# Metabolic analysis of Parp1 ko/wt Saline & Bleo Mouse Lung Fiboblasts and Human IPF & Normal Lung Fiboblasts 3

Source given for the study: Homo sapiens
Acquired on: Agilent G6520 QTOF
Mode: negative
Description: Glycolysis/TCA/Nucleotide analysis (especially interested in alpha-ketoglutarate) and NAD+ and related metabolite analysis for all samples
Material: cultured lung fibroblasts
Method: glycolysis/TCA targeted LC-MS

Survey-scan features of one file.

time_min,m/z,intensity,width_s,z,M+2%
2.73,742.537,4.5e4,19,1,-
2.73,726.541,3.2e4,23,-,-
2.73,698.512,2.0e4,16,-,-
2.73,712.496,5.1e3,14,1,-
2.75,672.495,9.5e3,17,-,-
2.76,289.107,1.9e4,11,1,-
2.78,744.549,2.3e4,28,1,-
2.78,688.491,1.6e4,16,1,24
2.80,700.526,5.7e4,26,-,-
2.80,716.522,5.0e4,19,1,18
2.81,703.538,3.9e3,41,-,-
2.83,871.687,3.5e3,35,-,-
2.88,111.019,4.7e3,18,-,-
2.93,498.928,6.3e3,10,1,-
2.95,728.552,1.3e4,36,-,-
2.98,319.118,4.4e3,16,-,-
3.00,865.502,6.8e4,11,1,-
3.00,867.515,3.8e4,11,1,-
3.00,733.497,3.6e3,16,-,-
3.01,843.515,1.6e4,13,1,-
3.01,727.539,1.5e4,36,-,-
3.01,729.554,7.7e3,36,1,-
3.03,841.501,2.7e4,13,1,-
3.03,840.499,4.3e3,12,-,-
3.05,701.524,3.0e4,33,1,-
3.05,839.485,8.2e3,12,-,-
3.06,819.517,8.9e4,13,1,-
3.06,821.531,4.3e4,16,1,24
3.06,699.498,1.9e4,15,-,-
3.06,709.485,5.1e3,11,1,-
3.06,676.499,4.3e3,17,-,-
3.08,817.502,4.1e4,13,1,-
3.08,673.481,2.8e4,14,1,-
3.08,791.517,1.2e4,12,-,-
3.08,193.069,7.5e3,33,-,-
3.08,815.487,4.2e3,13,-,-
3.09,671.464,3.7e3,14,-,-
3.11,687.497,7.8e3,15,-,-
3.11,685.482,6.1e3,14,1,-
3.11,302.065,6.0e3,29,-,-
3.13,675.495,1.3e4,15,-,-
3.13,134.047,9.2e3,28,-,-
3.13,659.467,9.0e3,15,1,-
3.13,253.092,6.9e3,36,-,-
3.13,647.464,3.5e3,16,1,-
3.14,661.480,7.2e3,17,1,-
3.14,266.088,3.4e3,27,-,-
3.16,326.109,7.2e3,27,1,-
3.18,464.312,6.3e3,15,-,-
3.19,279.038,2.1e4,24,1,36
3.19,588.461,7.5e3,16,1,-
3.19,602.450,6.0e3,15,1,-
3.23,574.450,1.2e4,16,1,-
3.23,462.297,5.5e3,13,-,-
3.26,243.061,2.8e4,31,1,-
3.26,618.475,7.9e3,17,-,-
3.26,524.277,7.0e3,13,1,-
3.26,437.285,6.0e3,14,-,-
3.28,421.225,1.0e5,12,1,8
3.28,480.308,2.6e4,15,1,6
3.29,604.459,1.7e4,16,1,16
3.31,465.303,9.5e4,14,1,10
3.31,436.282,2.2e4,13,-,-
3.31,478.293,9.3e3,15,-,-
3.31,500.276,8.7e3,14,1,18
3.33,590.446,6.9e3,16,1,15
3.34,793.503,1.7e5,17,1,-
3.34,797.531,3.7e4,19,1,18
3.36,795.516,9.3e4,18,1,-
3.39,452.277,2.3e4,16,1,-
3.41,769.502,1.4e5,16,1,-
3.41,771.515,5.7e4,27,-,-
3.41,767.498,2.5e4,16,1,-
3.43,773.532,6.6e4,28,-,-
3.43,761.542,4.8e3,16,-,-
3.44,293.178,5.5e3,14,1,-
3.46,747.518,7.6e5,15,1,11
3.46,745.502,5.0e5,15,1,-
3.46,743.488,2.4e4,15,-,-
3.46,744.508,1.1e4,10,-,-
3.51,721.501,3.2e5,15,1,-
3.51,719.486,2.5e5,14,1,-
3.51,733.501,7.6e3,16,1,-
3.51,279.162,3.4e3,13,1,-
3.53,693.469,3.1e4,15,1,12
3.53,717.476,1.0e4,15,1,-
3.53,707.486,3.5e3,17,1,-
3.54,339.199,1.2e4,13,1,9
3.61,265.147,1.1e4,13,1,9
3.64,325.183,2.2e4,13,1,-
3.67,367.356,1.0e4,18,1,-
3.71,311.168,2.6e4,15,1,-
3.71,207.069,1.1e4,385,-,-
3.72,365.341,2.0e4,15,1,-
3.74,242.077,7.4e3,37,-,-
3.77,339.325,7.3e3,15,1,-
3.77,285.100,3.6e3,80,-,-
3.79,363.325,6.3e3,14,1,-
3.84,337.310,1.3e4,14,1,-
3.84,297.152,9.2e3,15,1,-
3.84,388.250,4.1e3,17,1,-
3.87,359.294,1.2e4,15,1,-
3.87,248.972,6.6e3,40,-,-
3.89,357.278,1.1e4,15,-,-
3.89,171.055,4.2e3,34,1,-
3.91,335.293,5.4e3,17,1,-
3.92,311.294,1.6e4,17,1,5
3.94,355.263,1.0e4,15,1,-
3.94,134.047,5.0e3,22,1,-
3.97,333.277,1.2e4,17,1,-
4.01,309.278,4.3e4,19,1,-
4.01,297.278,9.5e3,20,1,-
4.02,331.262,1.1e5,17,1,-
4.04,363.209,9.1e3,19,1,-
4.06,327.232,3.6e5,18,1,-
4.06,365.219,5.2e3,18,-,-
4.07,215.032,3.6e4,63,1,37
4.07,507.296,4.9e3,17,1,-
4.09,329.247,1.7e5,20,1,-
4.11,307.263,3.3e4,19,1,-
4.11,113.023,4.1e3,68,-,-
4.12,285.269,2.0e4,21,-,-
4.16,379.249,5.7e3,20,1,13
4.16,463.324,5.0e3,21,1,-
4.17,283.264,9.3e5,21,1,-
4.17,89.024,5.2e3,62,-,-
4.19,295.263,5.5e3,20,1,-
4.22,305.246,1.1e5,21,1,-
4.24,303.233,7.1e5,20,1,-
4.24,483.295,7.9e3,19,1,-
4.24,341.210,4.3e3,15,-,-
4.25,339.208,1.0e4,20,-,-
4.25,461.310,5.6e3,20,-,-
4.29,281.248,9.0e5,20,1,-
4.29,317.226,3.5e3,17,1,-
4.30,377.234,4.3e3,21,1,-
4.32,201.022,3.8e4,16,1,7
4.32,269.248,2.3e4,21,1,-
4.32,302.220,1.1e4,20,-,-
4.34,909.548,1.2e4,25,1,-
4.35,911.563,9.0e3,24,1,-
4.35,317.222,3.6e3,11,-,-
4.39,301.216,5.1e4,20,-,-
4.39,869.550,3.8e3,23,1,108
4.40,279.232,4.7e5,18,1,-
4.40,885.550,2.8e5,22,1,18
4.40,883.532,5.6e4,21,1,-
4.40,881.517,4.1e4,21,1,-
4.40,913.577,4.7e3,25,1,21
4.44,267.232,1.1e4,19,1,-
4.45,1176.234,4.4e3,18,-,-
4.47,255.232,1.7e6,18,1,2
4.47,857.517,6.8e4,20,1,-
4.47,435.295,6.7e3,17,1,8
4.49,861.547,1.5e4,24,-,-
4.49,351.219,9.8e3,20,1,11
4.49,863.560,4.9e3,32,1,17
4.50,277.216,3.2e4,17,1,-
4.50,310.147,6.9e3,37,-,-
4.50,855.502,3.5e3,23,1,-
4.54,862.551,6.9e3,24,-,-
4.57,835.531,1.4e4,33,1,15
4.57,187.006,8.6e3,14,-,-
4.59,253.217,2.9e5,18,1,-
4.59,833.517,1.5e4,24,1,-
4.60,130.086,1.0e5,42,1,-
4.62,241.216,2.1e4,24,1,-
4.62,251.200,6.9e3,19,-,-
4.64,347.257,1.1e4,19,1,9
4.67,249.184,5.2e3,17,-,-
4.69,343.226,3.5e4,19,1,-
4.70,345.241,1.4e4,22,1,-
4.72,239.072,4.7e3,10,-,-
4.77,227.201,9.0e4,21,1,-
4.77,172.990,6.1e4,16,1,7
4.77,555.271,3.0e4,23,1,28
4.80,511.301,7.5e3,25,1,8
4.84,509.286,2.6e4,25,1,-
4.85,319.227,2.6e5,21,1,-
4.85,321.239,2.3e4,22,-,-
4.87,157.036,4.7e3,38,-,-
4.87,323.256,4.4e3,21,1,-
4.88,225.185,9.5e3,21,-,-
4.90,355.203,1.5e4,22,1,39
4.90,322.244,4.1e3,24,-,-
4.92,531.271,9.3e3,23,1,-
4.93,318.214,6.6e3,22,-,-
4.95,321.042,1.1e4,16,1,7
4.98,317.211,2.7e4,23,-,-
5.00,507.271,1.7e4,25,1,-
5.00,213.185,6.0e3,26,-,-
5.02,483.271,4.3e4,27,1,5
5.02,299.257,1.5e4,24,1,-
5.10,299.201,5.3e3,25,1,-
5.12,199.170,2.0e4,27,-,-
5.13,188.986,3.8e4,15,1,5
5.15,295.227,4.1e4,26,1,-
5.17,217.023,5.9e3,22,-,-
5.17,481.256,5.8e3,28,1,-
5.17,297.240,4.0e3,31,-,-
5.28,88.040,7.7e3,57,-,-
5.37,244.137,5.1e3,28,-,-
5.43,261.061,1.5e4,4,-,-
5.43,151.054,1.4e4,6,-,-
5.43,293.180,3.9e3,17,-,-
5.43,978.976,3.8e3,5,-,-
5.45,996.012,1.3e6,5,1,4
5.45,119.036,6.4e5,5,1,-
5.45,805.986,4.0e5,4,1,3
5.45,1040.038,1.4e5,5,1,5
5.45,727.992,1.0e5,5,1,3
5.45,982.991,7.1e4,5,1,4
5.45,705.991,5.6e4,5,1,2
5.45,896.016,5.1e4,4,1,5
5.45,966.995,4.1e4,5,1,4
5.45,827.985,3.4e4,4,1,-
5.45,581.957,2.1e4,5,1,-
5.45,785.978,1.4e4,4,-,-
5.45,1176.235,1.1e4,4,1,-
5.45,1033.987,1.1e4,5,1,-
5.45,691.974,1.0e4,5,1,59
5.45,976.003,9.7e3,4,-,-
5.45,59.014,9.2e3,93,-,-
5.45,605.996,8.0e3,5,1,-
5.45,1046.006,7.6e3,7,1,-
5.45,241.214,7.5e3,16,-,-
5.45,603.959,7.4e3,5,1,-
5.45,796.022,7.3e3,5,1,-
5.45,357.930,6.8e3,5,-,-
5.45,242.176,6.8e3,5,1,-
5.45,305.247,6.8e3,6,1,-
5.45,1008.004,5.7e3,5,-,-
5.45,481.964,5.2e3,5,-,-
5.45,469.943,5.0e3,6,-,-
5.45,221.120,4.7e3,6,-,-
5.45,593.977,3.7e3,5,1,-
5.45,269.245,3.7e3,7,-,-
5.45,152.931,3.5e3,8,-,-
5.46,113.021,6.8e3,5,-,-
5.46,150.933,4.0e3,6,-,-
5.48,279.210,8.7e3,16,1,-
5.53,130.066,1.1e4,12,1,-
5.53,217.026,7.9e3,64,-,-
5.53,291.167,4.9e3,29,-,-
5.55,116.071,2.5e4,43,-,-
5.55,153.018,2.3e4,19,1,-
5.60,239.076,2.1e4,74,-,-
5.63,146.081,2.1e4,55,1,-
5.65,196.074,8.6e3,50,-,-
5.68,179.055,6.7e4,76,1,-
5.70,161.044,3.9e3,76,-,-
5.75,387.166,7.5e3,34,-,-
5.76,222.132,3.5e3,98,-,-
5.78,248.972,9.3e3,179,-,-
5.80,220.118,1.5e4,51,1,-
5.98,114.055,1.1e4,47,-,-
5.98,134.894,4.4e3,137,-,-
6.00,358.126,4.1e3,55,1,-
6.01,171.137,5.5e3,61,-,-
6.03,165.074,4.3e3,35,-,-
6.09,164.071,3.6e4,36,-,-
6.13,710.278,5.9e3,58,-,-
6.14,421.173,5.1e3,34,-,-
6.19,203.082,1.9e4,33,1,-
6.23,460.184,3.8e3,33,-,-
6.33,316.116,8.6e4,74,-,-
6.39,212.002,2.8e4,18,1,7
6.39,148.043,9.4e3,46,-,-
6.41,242.079,8.0e4,85,-,-
6.43,282.083,1.5e4,51,-,-
6.49,317.119,1.1e4,73,-,-
6.49,256.094,6.5e3,78,-,-
6.53,197.022,3.9e3,76,-,-
6.54,294.069,1.8e4,95,-,-
6.54,243.082,7.4e3,86,-,-
6.56,157.122,7.3e3,57,1,-
6.56,293.074,5.4e3,98,-,-
6.59,171.006,1.9e4,77,1,-
6.59,549.173,8.3e3,72,-,-
6.59,428.107,6.2e3,56,1,-
6.61,292.071,5.3e4,95,-,-
6.61,377.084,9.1e3,138,-,-
6.61,806.273,7.1e3,71,-,-
6.61,352.082,3.7e3,66,1,-
6.64,318.096,1.6e4,72,1,-
6.79,168.042,3.5e3,84,-,-
7.02,392.132,2.0e4,30,1,4
7.09,143.107,4.9e3,36,-,-
7.12,135.030,2.1e5,37,1,1
7.12,345.142,3.5e3,48,-,-
7.21,247.040,3.9e3,99,-,-
7.32,243.045,3.7e3,7,-,-
7.34,379.247,5.7e3,29,1,-
7.37,137.026,4.4e3,22,-,-
7.40,213.112,5.3e3,23,-,-
7.44,599.319,4.8e4,21,1,6
7.45,329.189,1.2e4,21,1,11
7.50,619.287,2.3e4,23,-,-
7.52,414.212,9.1e3,16,1,-
7.52,130.051,4.8e3,50,-,-
7.55,620.291,7.4e3,24,-,-
7.57,597.302,5.8e3,26,1,-
7.57,388.196,4.5e3,32,-,-
7.62,862.558,3.7e3,30,1,-
7.64,175.094,4.4e3,14,1,-
7.65,175.042,1.3e4,384,-,-
7.69,387.192,2.0e4,38,-,-
7.70,864.573,3.4e3,37,-,-
7.72,389.193,7.2e3,40,1,-
7.75,315.194,8.6e3,30,-,-
7.77,351.217,8.1e4,28,1,-
7.82,353.229,6.3e3,45,-,-
7.83,333.206,1.0e4,30,-,-
7.87,834.528,1.5e5,24,1,-
7.88,836.542,1.1e5,22,1,-
7.88,839.562,3.6e4,23,-,-
7.93,840.567,1.4e4,23,1,-
7.93,832.511,6.0e3,21,1,-
7.95,838.558,7.6e4,23,-,-
7.97,182.012,6.1e3,27,-,-
7.98,810.528,2.0e5,20,1,-
8.00,571.287,9.8e3,29,1,-
8.07,812.541,8.5e4,20,1,22
8.07,808.511,1.5e4,19,1,-
8.07,842.589,5.7e3,25,1,-
8.08,806.496,1.3e4,20,1,-
8.22,782.495,1.3e4,18,1,-
8.22,816.572,6.7e3,23,-,-
8.23,788.544,2.0e5,18,1,12
8.23,786.528,6.8e4,17,1,-
8.23,784.510,8.7e3,16,1,-
8.28,115.075,5.9e3,31,-,-
8.32,774.529,3.9e3,18,-,-
8.35,760.512,4.6e4,19,1,18
8.35,383.242,2.0e4,28,1,-
8.35,758.496,8.7e3,20,1,-
8.46,135.030,3.2e4,39,1,-
8.46,535.152,1.1e4,28,1,7
8.50,267.073,2.5e5,35,1,2
8.50,303.049,2.3e4,38,-,-
8.50,732.480,8.8e3,22,1,-
8.53,173.093,4.4e3,58,1,-
8.55,483.115,9.7e3,65,1,-
8.56,305.045,8.9e3,37,-,-
8.56,734.495,6.1e3,24,1,-
8.61,242.176,6.4e3,25,1,-
8.80,514.282,1.7e4,26,1,12
8.85,539.136,7.8e3,53,-,-
8.95,180.066,3.5e4,26,1,-
8.95,353.232,7.9e3,26,1,-
8.98,389.207,4.7e3,21,-,-
9.04,247.039,4.6e3,34,-,-
9.06,248.972,8.0e3,48,1,-
9.19,521.031,4.3e3,51,1,19
9.39,626.061,7.8e3,29,-,-
9.39,1124.619,4.8e3,22,-,-
9.39,752.077,4.3e3,28,-,-
9.41,876.090,2.7e4,25,1,17
9.41,501.047,1.6e4,33,-,-
9.41,750.080,1.2e4,29,-,-
9.41,500.051,1.2e4,30,-,-
9.44,124.007,1.4e6,29,1,5
9.44,1124.121,2.0e4,22,1,-
9.44,1125.620,4.3e3,21,-,-
9.44,1062.105,3.6e3,23,1,51
9.46,249.021,1.0e5,30,1,10
9.46,499.049,8.1e4,32,-,-
9.46,751.076,1.9e4,28,-,-
9.46,374.035,8.0e3,31,-,-
9.46,629.177,4.1e3,47,-,-
9.48,1187.127,4.3e3,20,2,-
9.49,874.093,7.0e4,26,1,-
9.49,749.078,5.7e4,30,-,-
9.49,624.064,3.0e4,30,1,-
9.49,999.107,2.2e4,24,1,46
9.49,1186.627,6.6e3,21,1,72
9.49,1061.613,6.0e3,21,1,55
9.51,1126.119,9.9e3,22,-,-
9.51,79.957,8.1e3,27,1,6
9.56,628.174,1.6e4,45,-,-
9.61,896.053,3.5e3,35,-,-
9.64,166.017,1.1e4,34,-,-
9.79,271.003,8.6e3,37,1,14
9.84,118.050,1.3e4,23,-,-
9.87,174.087,1.5e4,27,-,-
9.87,469.099,1.3e4,49,-,-
9.89,248.971,7.5e3,75,-,-
9.94,131.082,1.3e4,28,-,-
9.94,369.227,7.3e3,43,-,-
10.04,217.003,4.4e3,208,1,-
10.09,145.061,2.4e5,30,1,1
10.09,127.050,1.9e4,29,-,-
10.11,128.036,8.2e3,32,-,-
10.29,249.030,4.7e3,7,-,-
10.29,125.000,3.9e3,7,-,-
10.40,134.894,4.3e3,94,-,-
10.83,524.297,2.4e4,13,1,6
10.88,570.281,3.6e3,14,1,-
10.90,154.061,2.0e4,32,-,-
10.90,568.266,5.9e3,14,1,-
